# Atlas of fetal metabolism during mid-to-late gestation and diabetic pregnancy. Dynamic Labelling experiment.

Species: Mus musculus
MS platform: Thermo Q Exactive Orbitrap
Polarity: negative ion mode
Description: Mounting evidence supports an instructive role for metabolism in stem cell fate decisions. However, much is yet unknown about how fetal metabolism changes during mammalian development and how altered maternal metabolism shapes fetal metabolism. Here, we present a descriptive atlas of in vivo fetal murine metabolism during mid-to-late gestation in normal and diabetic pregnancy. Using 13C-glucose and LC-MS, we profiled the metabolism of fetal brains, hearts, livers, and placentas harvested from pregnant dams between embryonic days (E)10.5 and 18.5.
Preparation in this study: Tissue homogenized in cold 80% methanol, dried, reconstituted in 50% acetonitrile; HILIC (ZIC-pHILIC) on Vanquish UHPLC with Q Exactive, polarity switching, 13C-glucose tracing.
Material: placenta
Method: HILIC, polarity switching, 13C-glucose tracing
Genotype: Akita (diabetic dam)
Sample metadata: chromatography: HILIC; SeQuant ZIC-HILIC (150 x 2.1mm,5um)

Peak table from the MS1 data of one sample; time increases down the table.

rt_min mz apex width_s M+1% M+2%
3.56 115.0190 4.1e5 26 - -
3.61 89.0252 1.3e6 23 14 -
3.61 89.0325 2.4e5 16 - -
3.71 177.0325 2.4e5 19 - -
3.82 152.0008 2.8e6 23 3 4
3.82 165.0737 1.8e6 13 - -
3.82 147.0437 1.5e6 13 - -
3.82 112.0502 5.6e5 23 4 -
3.82 249.0483 4.9e5 13 - -
3.82 119.0335 3.0e5 19 - -
3.98 111.0186 8.6e5 23 5 -
3.98 217.0818 4.9e5 29 17 10
3.98 243.0612 3.1e5 26 10 -
3.98 204.9120 3.1e5 90 - -
4.05 126.9036 2.9e5 13 - -
4.10 128.0339 1.6e6 23 7 -
4.15 130.0858 1.1e7 9 - -
4.15 135.0297 3.9e6 19 5 -
4.15 157.0117 4.0e5 16 4 -
4.15 172.9857 3.1e5 19 - -
4.20 187.0711 2.6e5 30 11 -
4.26 94.9793 2.1e6 20 - -
4.26 146.0444 1.8e6 23 5 -
4.26 190.0496 3.2e5 16 - -
4.26 116.0339 2.9e5 23 - -
4.32 130.0858 3.0e7 17 6 -
4.37 124.9900 2.9e6 17 2 4
4.37 189.0391 9.9e5 20 8 -
4.37 193.0704 6.0e5 23 8 -
4.37 142.0858 2.5e5 26 7 -
4.53 129.0179 4.3e6 15 5 -
4.53 191.0184 2.0e6 15 6 -
4.53 85.0280 2.5e5 25 - -
4.58 148.0423 5.0e6 15 5 4
4.58 289.0544 2.7e5 18 10 -
4.63 130.0858 2.1e7 18 - -
4.63 305.0282 6.0e5 22 11 6
4.68 267.0726 1.1e7 22 11 2
4.68 166.0529 3.1e6 18 - -
4.68 94.9792 2.3e6 16 - -
4.68 184.0965 1.1e6 22 9 -
4.68 422.1068 3.7e5 18 15 -
4.79 116.0702 1.2e7 24 5 -
4.79 203.0813 5.4e6 15 12 -
4.79 169.0969 2.1e6 27 8 -
4.79 178.0707 1.4e6 24 6 -
4.79 241.0374 8.9e5 15 12 6
4.79 300.0384 7.9e5 57 8 4
4.79 102.0546 4.2e5 24 4 -
4.79 173.0554 3.8e5 18 9 -
4.79 225.0633 2.7e5 15 - -
4.84 175.0710 3.0e5 18 7 -
4.84 315.9830 2.6e5 21 9 13
4.84 152.9943 2.6e5 18 - -
4.84 145.0604 2.3e5 24 - -
4.88 151.0247 9.3e6 18 5 -
4.98 179.0547 9.0e5 18 6 -
4.98 105.0179 5.5e5 15 - -
5.14 146.0808 2.8e5 22 - -
5.20 88.0390 3.3e5 16 - -
5.20 168.0764 2.7e5 20 - -
5.25 166.0530 2.8e6 16 - -
5.25 181.0275 2.3e5 26 - -
5.30 116.0702 1.4e7 16 5 -
5.30 243.0612 1.4e6 23 10 -
5.30 153.0291 2.4e5 23 - -
5.30 136.0318 2.3e5 20 - -
5.36 358.7981 4.8e5 36 - -
5.41 220.8861 2.7e6 39 2 13
5.41 173.0078 1.4e6 19 7 -
5.41 276.8527 7.6e5 36 - -
5.41 374.7718 6.8e5 29 4 35
5.41 80.9154 5.3e5 13 - -
5.41 78.9174 4.3e5 13 - -
5.41 430.7380 2.8e5 29 - -
5.41 414.7643 2.6e5 33 - -
5.47 292.8267 1.3e6 29 3 30
5.47 301.8269 5.6e5 29 - -
5.47 336.8163 3.7e5 33 - -
5.47 285.8530 2.9e5 39 - -
5.47 128.0702 2.9e5 19 - -
5.52 139.9830 4.4e5 16 - -
5.57 180.0652 9.4e6 13 9 -
5.57 218.0213 3.3e6 13 9 6
5.57 273.9881 3.3e5 16 - -
5.57 355.9332 3.1e5 16 - -
5.57 202.0472 2.9e5 13 - -
5.57 111.0185 2.5e5 19 - -
5.63 310.7927 6.5e5 22 - -
5.63 312.7902 3.8e5 22 - -
5.63 253.9982 3.8e5 13 - -
5.63 294.8184 2.3e5 16 - -
5.68 167.0197 1.1e7 12 5 -
5.68 135.0284 4.9e6 16 - -
5.68 204.9757 6.2e5 16 - -
5.73 108.9005 3.9e6 13 - -
5.73 110.8976 2.8e6 13 - -
5.73 90.9344 1.0e6 16 - -
5.73 211.0001 7.7e5 16 - -
5.73 134.9242 5.3e5 19 - -
5.73 92.9266 5.0e5 9 - -
5.73 228.8468 4.2e5 19 - -
5.73 172.8801 4.0e5 19 - -
5.73 113.9504 3.9e5 16 - -
5.73 112.8946 3.7e5 9 - -
5.73 226.9952 3.7e5 16 - -
5.73 92.9314 3.7e5 16 - -
5.73 94.9236 3.3e5 9 - -
5.73 246.8131 2.5e5 12 - -
5.73 208.9846 2.3e5 22 - -
5.78 282.0834 9.1e5 19 10 -
5.84 114.0546 6.7e6 19 6 1
5.84 245.0421 1.5e6 16 7 -
5.84 151.0597 5.5e5 16 7 -
5.84 282.9981 2.3e5 13 - -
5.89 236.8601 1.1e7 19 2 21
5.89 116.9581 6.6e6 82 1 7
5.89 220.8861 3.0e6 22 2 14
5.89 139.9741 2.6e6 82 - -
5.89 198.9040 2.4e6 28 2 14
5.89 95.9843 2.2e6 88 2 7
5.89 154.9140 2.2e6 28 - -
5.89 292.8267 1.9e6 19 3 28
5.89 72.9683 1.2e6 79 - -
5.89 374.7718 1.1e6 16 4 34
5.89 138.9400 8.7e5 31 - -
5.89 301.8269 7.8e5 19 - -
5.89 358.7980 6.1e5 19 - -
5.89 336.8163 5.5e5 19 - -
5.89 216.9147 4.3e5 25 - -
5.89 430.7379 4.1e5 16 - -
5.89 177.9300 3.4e5 28 - -
5.89 285.8530 3.3e5 19 - -
5.89 357.7930 3.1e5 19 - -
5.89 156.9121 3.0e5 28 - -
5.89 414.7643 2.7e5 16 - -
5.89 172.9246 2.5e5 25 - -
5.89 512.6831 2.5e5 16 - -
5.94 276.8527 8.4e5 19 - -
5.94 182.9299 2.5e5 34 - -
6.00 173.0918 2.7e6 13 7 -
6.00 211.0477 2.4e5 13 - -
6.10 376.8472 7.1e5 21 9 30
6.10 169.0968 6.9e5 18 9 -
6.10 87.0072 4.3e5 12 - -
6.10 338.8914 3.4e5 18 - -
6.10 360.8734 3.2e5 21 - -
6.10 102.0546 2.5e5 18 - -
6.10 278.9280 2.3e5 18 - -
6.15 195.0496 5.9e7 12 7 1
6.15 156.9894 3.3e6 18 4 6
6.15 241.0109 2.9e6 15 8 7
6.15 200.9794 2.8e6 18 5 7
6.15 160.9480 2.2e6 34 - -
6.15 276.8914 1.5e6 18 5 20
6.15 180.0054 1.5e6 18 7 8
6.15 177.0391 1.2e6 12 - -
6.15 146.0807 1.1e6 18 7 -
6.15 160.0964 9.0e5 21 8 -
6.15 238.9354 8.5e5 18 7 15
6.15 290.0872 7.2e5 15 12 -
6.15 197.0208 7.0e5 15 - -
6.15 233.0057 6.3e5 12 - -
6.15 378.9226 6.1e5 18 10 21
6.15 256.9461 5.0e5 18 - -
6.15 201.0697 4.8e5 12 - -
6.15 198.0599 3.7e5 12 - -
6.15 300.9358 3.7e5 18 - -
6.15 165.9897 3.6e5 18 - -
6.15 294.9018 3.6e5 18 - -
6.15 71.0124 3.5e5 21 - -
6.15 138.9788 3.3e5 18 - -
6.15 260.9175 3.2e5 18 - -
6.15 340.9667 2.8e5 15 - -
6.15 296.9773 2.6e5 15 - -
6.15 362.0845 2.5e5 15 - -
6.15 362.9489 2.3e5 15 - -
6.20 101.0229 1.7e7 18 4 1
6.20 308.0976 1.3e7 15 12 2
6.20 222.0971 4.0e6 15 8 -
6.20 262.1287 3.0e6 15 11 -
6.20 73.0280 1.5e6 18 3 -
6.20 346.0531 1.0e6 15 14 -
6.20 87.0072 8.1e5 9 - -
6.20 83.0124 6.5e5 21 - -
6.20 141.0154 5.4e5 18 - -
6.20 179.0547 5.2e5 21 - -
6.20 170.0444 5.0e5 15 - -
6.20 225.0368 5.0e5 15 - -
6.20 226.0111 4.6e5 15 - -
6.20 544.3065 4.1e5 15 - -
6.20 469.2018 3.9e5 11 - -
6.20 184.9844 3.4e5 15 - -
6.20 199.0000 2.9e5 18 - -
6.20 203.1024 2.5e5 18 - -
6.25 118.0495 2.1e7 15 4 -
6.25 158.1171 1.6e6 21 8 -
6.25 298.1132 1.4e6 15 18 8
6.25 142.9971 6.9e5 24 6 -
6.25 292.0665 4.5e5 12 - -
6.25 79.9553 4.3e5 15 - -
6.25 99.0437 4.0e5 21 - -
6.25 288.1190 2.8e5 15 - -
6.25 144.1015 2.3e5 18 - -
6.29 263.9940 2.9e6 12 - -
6.29 285.1116 2.7e6 12 - -
6.29 281.0205 1.5e6 12 - -
6.29 165.0389 7.0e5 18 - -
6.29 74.0233 6.5e5 15 - -
6.29 248.0199 6.3e5 12 - -
6.29 72.0077 5.3e5 15 - -
6.29 401.9055 3.8e5 12 - -
6.29 448.0827 3.6e5 18 - -
6.29 433.1115 3.2e5 12 - -
6.29 265.0466 3.1e5 9 - -
6.29 363.9501 2.5e5 12 - -
6.34 124.0058 3.6e8 13 0 5
6.34 286.9769 2.6e7 12 4 13
6.34 125.0092 7.9e6 16 - -
6.34 249.0210 4.6e6 10 - -
6.34 271.0031 4.2e6 10 - -
6.34 179.9724 4.1e6 16 2 6
6.34 79.9556 2.9e6 10 - -
6.34 410.1256 2.4e6 12 - -
6.34 125.0053 2.3e6 16 - -
6.34 223.9623 1.7e6 19 - -
6.34 342.9428 9.0e5 16 - -
6.34 202.9885 8.9e5 16 - -
6.34 83.0236 3.3e5 16 - -
6.40 124.0015 2.7e6 16 - -
6.40 125.0029 1.1e6 13 - -
6.40 261.9186 9.6e5 16 - -
6.40 163.9984 7.8e5 16 - -
6.40 106.9794 7.5e5 16 - -
6.40 424.8884 7.2e5 16 - -
6.40 317.8848 6.1e5 16 - -
6.40 320.0059 5.6e5 13 - -
6.40 272.9990 4.1e5 10 - -
6.40 124.0132 3.5e5 16 - -
6.40 326.9692 3.5e5 13 - -
6.40 335.0938 3.3e5 16 - -
6.40 408.9146 3.1e5 13 - -
6.40 480.8544 2.9e5 13 - -
6.40 316.0331 2.6e5 13 - -
6.40 301.9109 2.5e5 19 - -
6.40 245.9443 2.4e5 16 - -
6.45 157.0352 8.7e5 16 - -
6.45 97.0029 5.8e5 16 - -
6.45 399.8299 4.7e5 19 - -
6.45 294.0277 3.8e5 13 - -
6.45 383.8562 2.6e5 19 - -
6.45 194.9912 2.5e5 16 - -
6.51 154.0607 1.5e7 29 6 1
6.51 181.0703 2.3e6 16 9 -
6.51 139.9740 1.8e6 38 - -
6.51 187.0905 2.6e5 13 - -
6.56 174.0157 1.5e6 16 - -
6.56 192.0167 1.5e6 13 7 -
6.56 220.8860 1.4e6 22 3 16
6.56 292.8267 5.0e5 22 - -
6.56 664.1152 3.4e5 13 - -
6.56 276.8526 3.4e5 22 - -
6.56 175.0314 3.1e5 16 - -
6.56 176.0426 2.6e5 16 - -
6.56 175.0298 2.3e5 16 - -
6.61 175.0234 5.5e7 16 7 1
6.61 115.0022 6.5e6 16 4 -
6.61 87.0073 7.1e5 26 - -
6.61 245.0114 2.4e5 16 - -
6.67 346.0546 2.5e7 13 10 2
6.67 384.0104 2.8e6 13 11 -
6.67 368.0363 5.1e5 13 - -
6.67 421.9662 4.8e5 13 - -
6.67 134.0455 4.7e5 13 - -
6.67 233.0058 3.0e5 16 - -
6.72 195.0497 6.5e6 23 6 -
6.72 94.9792 2.5e6 56 - -
6.77 131.0448 5.9e6 16 4 -
6.77 147.0669 2.7e6 13 - -
6.77 88.0389 1.5e6 9 - -
6.77 113.0342 1.3e6 16 - -
6.77 114.0182 6.9e5 16 - -
6.77 169.0007 6.0e5 13 - -
6.77 238.9830 3.5e5 13 - -
6.77 311.1085 2.8e5 25 14 -
6.83 127.0499 4.9e6 16 9 6
6.83 146.0637 4.7e6 25 - -
6.83 183.0164 4.1e6 16 9 7
6.83 540.0518 3.7e6 16 19 6
6.83 662.0996 3.4e6 16 26 8
6.83 325.1241 1.9e6 25 20 14
6.83 130.0495 1.7e6 16 4 16
6.83 167.0424 1.1e6 22 9 7
6.83 148.0704 6.8e5 25 18 5
6.83 578.0074 6.2e5 16 16 -
6.83 125.0342 4.3e5 28 - -
6.83 331.1442 4.0e5 25 12 9
6.83 239.0761 3.2e5 16 - -
6.83 145.0544 2.9e5 22 - -
6.83 427.1243 2.7e5 16 20 -
6.83 145.0557 2.4e5 22 - -
6.88 324.0925 1.9e7 13 12 2
6.88 286.0593 9.2e6 13 12 5
6.88 166.0165 2.6e6 13 5 17
6.88 292.0795 1.8e6 13 - -
6.88 116.0339 1.7e6 13 - -
6.88 362.0483 1.3e6 13 11 -
6.88 236.0765 1.1e6 13 - -
6.88 91.0490 7.1e5 16 - -
6.88 186.0395 4.4e5 13 - -
6.88 242.0062 4.2e5 13 - -
6.88 346.0739 3.2e5 13 - -
6.88 289.0693 2.6e5 10 - -
6.88 233.9832 2.3e5 13 - -
6.94 306.0755 9.9e6 13 10 4
6.94 108.0110 3.0e6 22 2 4
6.94 179.0548 1.7e6 34 11 -
6.94 89.0230 1.3e6 25 6 -
6.94 188.0551 9.6e5 13 - -
6.94 344.0310 9.6e5 13 13 -
6.94 161.0441 8.1e5 37 9 -
6.94 288.0749 6.5e5 22 14 -
6.94 328.0574 3.8e5 13 - -
6.94 185.0749 3.5e5 34 - -
6.94 272.0880 3.5e5 13 - -
6.99 286.0018 3.6e5 9 - -
7.04 128.0339 8.8e6 15 11 4
7.04 184.0004 2.4e6 12 13 10
7.04 168.0264 1.1e6 15 14 9
7.04 412.0300 2.5e5 15 - -
7.09 146.0444 3.0e7 15 14 4
7.09 102.0546 4.8e6 15 15 5
7.09 149.0544 5.4e5 15 18 -
7.09 208.9611 4.1e5 18 - -
7.09 403.1470 3.8e5 12 - -
7.14 367.1038 1.3e7 24 21 9
7.14 171.0050 1.2e7 15 3 -
7.14 88.0389 8.5e6 31 - -
7.14 373.1239 5.7e6 24 11 5
7.14 130.0607 4.9e6 15 5 -
7.14 366.1075 3.4e6 24 - -
7.14 256.0946 2.8e6 15 8 -
7.14 197.0207 2.2e6 15 5 -
7.14 318.0947 2.1e6 15 10 -
7.14 242.0788 1.8e6 15 8 -
7.14 113.0230 1.7e6 31 10 3
7.14 87.0073 1.5e6 15 4 -
7.14 89.0230 1.4e6 15 - -
7.14 387.1636 1.4e6 12 10 -
7.14 101.0230 9.7e5 34 8 -
7.14 168.0167 7.7e5 18 - -
7.14 379.1442 6.1e5 21 - -
7.14 226.0474 4.7e5 15 - -
7.14 321.1291 4.6e5 34 13 -
7.14 328.1155 4.3e5 15 15 -
7.14 152.9943 4.2e5 18 - -
7.14 192.9870 3.6e5 18 - -
7.14 118.0397 3.6e5 37 - -
7.14 143.0336 3.5e5 31 9 -
7.14 299.0865 3.4e5 15 - -
7.14 92.0330 3.3e5 37 - -
7.19 125.0165 9.0e6 18 4 4
7.19 104.0339 3.2e6 18 3 -
7.19 98.0056 2.5e6 18 3 4
7.19 147.0284 2.0e6 18 - -
7.19 215.0316 1.6e6 21 12 31
7.19 191.0184 1.5e6 18 5 -
7.19 129.0179 1.5e6 18 5 -
7.19 228.0800 1.4e6 12 8 5
7.19 372.1290 1.2e6 24 - -
7.19 370.1135 8.9e5 24 25 14
7.19 310.1246 8.3e5 15 15 -
7.19 85.0281 6.3e5 34 9 -
7.19 152.0426 5.9e5 15 - -
7.19 71.0124 5.8e5 37 - -
7.19 284.0978 5.3e5 15 16 6
7.19 267.0713 4.2e5 15 10 -
7.19 221.0517 3.8e5 24 - -
7.19 112.0502 3.8e5 18 - -
7.19 119.0335 3.5e5 34 - -
7.19 283.1127 3.5e5 15 - -
7.19 169.0063 3.4e5 15 - -
7.19 111.0073 3.3e5 15 - -
7.19 291.0478 2.4e5 12 - -
7.19 165.0391 2.4e5 28 - -
7.24 214.0474 8.5e6 25 5 1
7.24 110.9838 1.9e6 15 - -
7.24 78.9576 1.3e6 25 - -
7.24 307.1136 4.4e5 24 12 -
7.24 188.1027 2.8e5 18 - -
7.24 469.0875 2.4e5 12 - -
7.29 188.0551 5.0e5 13 - -
7.34 132.0287 2.7e7 13 14 8
7.34 174.0394 1.3e7 16 7 1
7.34 115.0022 1.7e6 13 10 -
7.34 130.0495 1.5e6 16 6 -
7.34 154.0107 1.3e6 13 12 6
7.34 114.0182 1.0e6 13 9 4
7.34 169.9847 1.0e6 13 13 7
7.34 160.0601 5.6e5 13 - -
